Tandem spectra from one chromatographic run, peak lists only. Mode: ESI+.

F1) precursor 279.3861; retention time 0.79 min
mz_values <- c(219.1464, 149.1203, 205.1104, 201.1065, 223.1611, 199.8047, 257.2733)
intensity_values <- c(100, 91, 43, 13, 8, 6, 5)

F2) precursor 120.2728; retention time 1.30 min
mz_values <- c(101.1817)
intensity_values <- c(100)

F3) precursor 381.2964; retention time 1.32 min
mz_values <- c(261.1713, 243.1901, 215.1686, 225.1645, 197.1767, 275.1791, 199.1838, 181.1822, 201.1524, 247.1456, 187.1825, 163.1886, 169.1882, 135.1585, 205.1452, 219.2155, 279.1455, 157.1719, 171.2051, 161.1421, 207.1317, 183.1602)
intensity_values <- c(100, 89, 74, 63, 61, 41, 36, 35, 33, 21, 19, 17, 17, 16, 15, 14, 13, 13, 12, 11, 9, 9)

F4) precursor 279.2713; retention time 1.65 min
mz_values <- c(219.1030, 149.1349, 205.1765, 261.0582, 201.1204, 166.2105)
intensity_values <- c(100, 77, 67, 12, 9, 7)

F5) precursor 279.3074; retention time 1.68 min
mz_values <- c(149.1208, 219.1388, 205.0880, 201.0926, 261.1526, 218.1171)
intensity_values <- c(100, 75, 41, 12, 5, 4)

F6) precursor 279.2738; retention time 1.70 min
mz_values <- c(219.0925, 149.1034, 205.1589, 201.0942, 191.1917, 260.9345, 233.0232, 215.2107)
intensity_values <- c(100, 85, 52, 12, 7, 6, 5, 5)

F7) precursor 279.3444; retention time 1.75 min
mz_values <- c(219.1555, 149.1285, 205.1540, 201.1217, 215.1795, 135.1793)
intensity_values <- c(100, 80, 36, 12, 7, 4)

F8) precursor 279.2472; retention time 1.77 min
mz_values <- c(219.1374, 149.1182, 205.1558, 201.0863, 223.0885, 261.0862)
intensity_values <- c(100, 84, 28, 9, 8, 4)

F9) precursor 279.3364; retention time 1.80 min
mz_values <- c(219.1335, 149.1712, 205.1794, 261.2000, 201.1626, 163.1823, 243.1170)
intensity_values <- c(100, 50, 36, 14, 9, 6, 4)

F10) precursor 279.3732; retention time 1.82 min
mz_values <- c(219.1390, 149.1055, 205.1131, 201.1077, 259.1845)
intensity_values <- c(100, 48, 29, 11, 4)

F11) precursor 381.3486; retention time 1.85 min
mz_values <- c(261.2216, 243.1814, 215.1784, 197.1782, 181.1550, 275.1063, 187.1898, 293.2324, 201.1004, 179.1929, 225.2246, 173.1696, 169.1797, 199.1478, 217.1661, 145.1882, 233.1817, 205.1875, 279.1870, 163.1880, 161.1190, 229.1350)
intensity_values <- c(100, 73, 64, 47, 30, 29, 24, 21, 19, 18, 17, 17, 15, 14, 14, 12, 11, 11, 9, 9, 8, 7)

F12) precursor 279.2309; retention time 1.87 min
mz_values <- c(219.1342, 149.1346, 205.1421)
intensity_values <- c(100, 90, 28)

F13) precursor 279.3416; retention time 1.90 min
mz_values <- c(219.1354, 149.1399, 205.1487, 201.1593, 261.2097, 191.0960)
intensity_values <- c(100, 95, 35, 15, 6, 6)

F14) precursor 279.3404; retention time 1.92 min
mz_values <- c(219.1478, 149.1096, 205.1544, 201.0922, 204.9177, 223.1455, 167.1794)
intensity_values <- c(100, 77, 17, 11, 10, 9, 7)

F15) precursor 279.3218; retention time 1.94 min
mz_values <- c(219.1449, 149.1276, 205.1416, 201.1429, 243.2423, 235.1794, 145.1793)
intensity_values <- c(100, 82, 38, 28, 8, 5, 4)

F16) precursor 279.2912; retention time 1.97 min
mz_values <- c(219.0934, 149.1563, 205.1276, 201.0908, 261.1486, 197.1795, 191.1795, 169.1485, 223.2421)
intensity_values <- c(100, 85, 49, 25, 9, 6, 5, 4, 4)

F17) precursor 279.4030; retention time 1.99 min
mz_values <- c(219.1314, 149.0525, 205.1549, 201.1799, 251.1897, 261.1172, 222.2108, 244.1795)
intensity_values <- c(100, 96, 51, 18, 11, 9, 6, 5)

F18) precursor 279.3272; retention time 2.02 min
mz_values <- c(149.1553, 219.1234, 205.1322, 223.1265, 201.1584, 222.2109, 167.1471)
intensity_values <- c(100, 99, 33, 9, 8, 6, 5)

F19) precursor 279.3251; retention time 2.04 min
mz_values <- c(149.0996, 219.1001, 205.0654, 201.1495, 233.1796, 261.1048, 129.1483)
intensity_values <- c(100, 68, 44, 8, 8, 8, 5)

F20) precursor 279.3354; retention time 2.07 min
mz_values <- c(149.1208, 219.1491, 205.1410, 201.1225, 243.1092, 223.1922)
intensity_values <- c(100, 66, 18, 16, 6, 5)

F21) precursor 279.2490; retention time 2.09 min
mz_values <- c(219.1058, 149.1420, 205.1124, 201.1259, 190.1794, 243.2199)
intensity_values <- c(100, 31, 18, 8, 6, 5)

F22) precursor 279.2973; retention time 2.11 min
mz_values <- c(219.1478, 149.1044, 205.1326, 201.0783, 261.2689, 145.1792)
intensity_values <- c(100, 81, 49, 21, 6, 4)

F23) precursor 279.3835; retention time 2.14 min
mz_values <- c(219.1585, 149.1434, 205.0902, 201.1845)
intensity_values <- c(100, 78, 24, 14)

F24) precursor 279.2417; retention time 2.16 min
mz_values <- c(219.1170, 149.1062, 205.1594, 201.1593, 261.3102)
intensity_values <- c(100, 82, 33, 6, 6)

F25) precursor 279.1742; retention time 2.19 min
mz_values <- c(219.1288, 149.1190, 205.1787, 201.1334, 167.1306)
intensity_values <- c(100, 69, 40, 26, 7)

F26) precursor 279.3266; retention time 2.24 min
mz_values <- c(149.1366, 219.1256, 205.1595, 201.1385, 167.2086, 261.1687, 191.0545, 204.8954)
intensity_values <- c(100, 98, 33, 12, 7, 6, 5, 4)

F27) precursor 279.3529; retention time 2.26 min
mz_values <- c(149.1233, 219.1252, 205.1825, 261.2175, 201.1100, 204.8312, 243.1168, 223.2270)
intensity_values <- c(100, 96, 54, 10, 8, 8, 5, 5)

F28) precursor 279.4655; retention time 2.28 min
mz_values <- c(219.1201, 149.1364, 205.0926, 201.1371, 243.2140, 261.2119, 262.2109)
intensity_values <- c(100, 61, 22, 21, 8, 7, 5)

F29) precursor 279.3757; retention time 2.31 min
mz_values <- c(219.1495, 149.1513, 205.1951, 204.8960, 159.0857)
intensity_values <- c(100, 95, 35, 16, 5)

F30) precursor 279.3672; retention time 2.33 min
mz_values <- c(219.1317, 149.1303, 205.1026, 201.1598)
intensity_values <- c(100, 63, 47, 13)

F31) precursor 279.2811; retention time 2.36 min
mz_values <- c(219.1438, 149.1129, 205.1233, 201.0977, 243.1714, 191.1215, 261.0627)
intensity_values <- c(100, 92, 57, 16, 9, 8, 7)

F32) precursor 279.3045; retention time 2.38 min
mz_values <- c(219.1260, 149.1357, 201.1069, 205.1231, 243.1958, 233.2421, 261.1594, 191.1690, 237.1796, 203.9607)
intensity_values <- c(100, 81, 48, 38, 13, 8, 7, 7, 4, 4)

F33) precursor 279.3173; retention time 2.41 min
mz_values <- c(219.1190, 149.0982, 205.1586, 201.0771)
intensity_values <- c(100, 95, 41, 7)

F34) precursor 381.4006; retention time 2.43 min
mz_values <- c(261.2122, 243.1913, 215.1857, 197.1913, 225.1523, 181.1850, 199.1867, 201.2045, 293.2157, 275.2184, 247.2489, 173.2174, 233.1761, 363.2793, 163.1012, 279.1787, 217.1647, 149.1542, 179.0863, 207.0858, 221.1375, 157.1800)
intensity_values <- c(100, 97, 84, 49, 48, 44, 35, 33, 20, 17, 16, 15, 13, 11, 11, 11, 9, 9, 8, 8, 8, 8)

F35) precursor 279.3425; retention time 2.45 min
mz_values <- c(219.0892, 149.0876, 204.9535, 205.1474, 201.1082, 167.0872)
intensity_values <- c(100, 45, 16, 14, 13, 5)

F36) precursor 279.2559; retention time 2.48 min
mz_values <- c(219.1319, 149.1122, 205.1014, 201.1199, 173.0725)
intensity_values <- c(100, 96, 37, 15, 5)

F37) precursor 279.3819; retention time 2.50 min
mz_values <- c(149.1141, 219.1158, 205.0989, 201.1022, 261.2692, 215.1795, 161.2105, 245.1481)
intensity_values <- c(100, 67, 52, 23, 10, 7, 5, 5)

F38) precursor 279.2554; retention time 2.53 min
mz_values <- c(219.1075, 149.1266, 205.1280, 201.1003, 204.7704, 223.2105, 204.2106)
intensity_values <- c(100, 76, 39, 8, 7, 7, 6)

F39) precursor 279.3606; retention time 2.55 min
mz_values <- c(219.1491, 149.1368, 205.1156, 201.1138, 165.2107, 159.1483, 243.0856, 223.1343)
intensity_values <- c(100, 57, 41, 18, 5, 4, 4, 4)

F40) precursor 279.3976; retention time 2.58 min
mz_values <- c(219.1472, 149.1219, 205.1365, 201.1707, 167.1617, 261.2175, 191.2019, 223.1873, 163.2107)
intensity_values <- c(100, 91, 40, 27, 11, 9, 8, 6, 5)

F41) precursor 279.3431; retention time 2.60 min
mz_values <- c(219.1277, 149.1422, 205.1105, 227.0233, 201.1399, 223.2674)
intensity_values <- c(100, 73, 63, 13, 9, 7)

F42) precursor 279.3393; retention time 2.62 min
mz_values <- c(219.0793, 149.1447, 205.1482, 201.1005, 261.1931, 225.0864, 187.2007)
intensity_values <- c(100, 66, 37, 18, 7, 4, 4)

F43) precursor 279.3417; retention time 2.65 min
mz_values <- c(219.1233, 149.1239, 205.1372, 201.0750, 233.0859, 261.1793)
intensity_values <- c(100, 84, 33, 10, 5, 4)

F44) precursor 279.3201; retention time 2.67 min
mz_values <- c(219.1176, 149.0988, 205.1590, 201.1493, 261.1862, 223.0860, 138.1482)
intensity_values <- c(100, 84, 56, 31, 8, 5, 4)

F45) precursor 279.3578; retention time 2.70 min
mz_values <- c(149.1423, 219.1112, 205.1712, 201.1475, 261.2110, 219.2729, 191.0876, 223.1021, 173.1794, 243.1481, 220.1790)
intensity_values <- c(100, 91, 58, 20, 7, 6, 6, 6, 5, 5, 5)

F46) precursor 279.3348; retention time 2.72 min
mz_values <- c(219.1032, 149.1669, 205.1130, 201.1218, 167.1531, 215.1715)
intensity_values <- c(100, 70, 40, 20, 6, 5)

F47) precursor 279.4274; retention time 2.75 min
mz_values <- c(219.1313, 149.1011, 205.0994, 201.1603, 150.0228, 215.2734)
intensity_values <- c(100, 66, 42, 19, 5, 4)

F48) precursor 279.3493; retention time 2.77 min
mz_values <- c(149.1314, 219.1300, 205.1338, 201.1646, 199.1797, 261.0862, 191.2078, 223.1168)
intensity_values <- c(100, 62, 30, 21, 8, 5, 4, 4)

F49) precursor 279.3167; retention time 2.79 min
mz_values <- c(219.1442, 149.1090, 205.0352, 201.1296)
intensity_values <- c(100, 68, 35, 5)

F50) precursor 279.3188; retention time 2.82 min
mz_values <- c(149.1212, 205.1306, 219.1408, 201.1481, 233.2040, 220.9608, 243.1908)
intensity_values <- c(100, 56, 55, 21, 9, 6, 6)

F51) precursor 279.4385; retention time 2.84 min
mz_values <- c(219.1156, 149.1164, 205.1243, 201.0272, 215.1909, 191.0858)
intensity_values <- c(100, 40, 28, 15, 4, 4)

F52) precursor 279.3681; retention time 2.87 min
mz_values <- c(219.1365, 149.1433, 205.1287, 201.1547, 261.1387, 235.1170, 173.2066)
intensity_values <- c(100, 73, 49, 18, 7, 6, 4)

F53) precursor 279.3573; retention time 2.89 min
mz_values <- c(219.1372, 149.1269, 205.0926, 201.1173, 261.2336)
intensity_values <- c(100, 64, 37, 24, 5)

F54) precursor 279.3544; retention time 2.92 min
mz_values <- c(149.0941, 219.0826, 205.1713, 201.1421, 167.0858, 243.3046, 215.1742, 260.9297)
intensity_values <- c(100, 78, 70, 17, 6, 5, 4, 4)

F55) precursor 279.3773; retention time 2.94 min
mz_values <- c(149.1322, 219.1206, 205.1380, 201.1637, 233.2577)
intensity_values <- c(100, 73, 34, 7, 6)

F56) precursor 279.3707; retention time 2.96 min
mz_values <- c(219.1412, 149.1313, 205.0917, 201.1767, 243.2422)
intensity_values <- c(100, 53, 33, 33, 4)

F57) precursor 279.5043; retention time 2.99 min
mz_values <- c(219.1255, 149.1180, 205.1015, 201.0510, 220.1482, 261.1748)
intensity_values <- c(100, 48, 30, 14, 6, 5)

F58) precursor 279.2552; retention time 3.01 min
mz_values <- c(219.1474, 149.1082, 205.1571, 201.1459, 233.1638, 251.2731, 260.9607)
intensity_values <- c(100, 53, 35, 12, 6, 5, 5)

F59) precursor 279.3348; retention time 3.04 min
mz_values <- c(149.1111, 219.1271, 205.1811, 201.1227, 217.1793, 191.0607)
intensity_values <- c(100, 100, 53, 21, 4, 4)

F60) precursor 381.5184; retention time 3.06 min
mz_values <- c(243.1481, 261.1666, 215.1598, 197.1859, 225.1677, 275.2089, 199.1419, 201.1850, 187.2256, 181.1010, 179.2054, 233.1792, 203.2103, 247.1983, 143.1697, 175.1008, 163.1848, 173.1734, 205.1168, 279.2443, 149.1519, 166.1583)
intensity_values <- c(100, 80, 68, 55, 43, 42, 36, 28, 26, 22, 18, 12, 11, 11, 10, 10, 9, 9, 9, 9, 8, 8)

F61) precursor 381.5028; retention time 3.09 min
mz_values <- c(243.1711, 261.2208, 215.1696, 275.2164, 197.2403, 181.1613, 201.1808, 247.1152, 171.2122, 293.1809, 187.2036, 363.2696, 199.1985, 221.1779, 173.1687, 225.0285, 157.1561, 207.1462, 229.1807, 233.2375, 233.0288, 200.1276)
intensity_values <- c(100, 51, 44, 38, 23, 18, 18, 16, 14, 11, 11, 11, 10, 10, 8, 8, 6, 6, 6, 6, 5, 5)

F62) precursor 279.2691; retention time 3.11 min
mz_values <- c(219.1584, 149.1312, 205.1173, 201.0998, 237.2505, 167.2050)
intensity_values <- c(100, 82, 19, 16, 5, 4)

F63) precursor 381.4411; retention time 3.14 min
mz_values <- c(243.1715, 261.1716, 215.1817, 197.1765, 225.1384, 201.2168, 181.1467, 275.2139, 187.1638, 171.1836, 173.1734, 199.2537, 293.1718, 189.1835, 169.1836, 247.1696, 205.0798, 163.1440, 149.1029, 179.1477, 279.1362, 221.2628)
intensity_values <- c(100, 58, 53, 27, 24, 22, 20, 19, 14, 13, 12, 12, 11, 10, 8, 8, 8, 7, 6, 6, 6, 5)

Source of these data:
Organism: Chlosyne lacinia
Preparation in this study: Freeze-dried samples extracted with MeOH:H2O 7:3 with hydrocortisone internal standard; C18 column, water/acetonitrile with 0.1% formic acid gradient; Bruker amaZon SL ion trap, positive mode.
Extract: methanol:water 7:3
Material: larvae
Method: positive mode, ion trap
Project: C.lacinia e T. diversifolia
Repository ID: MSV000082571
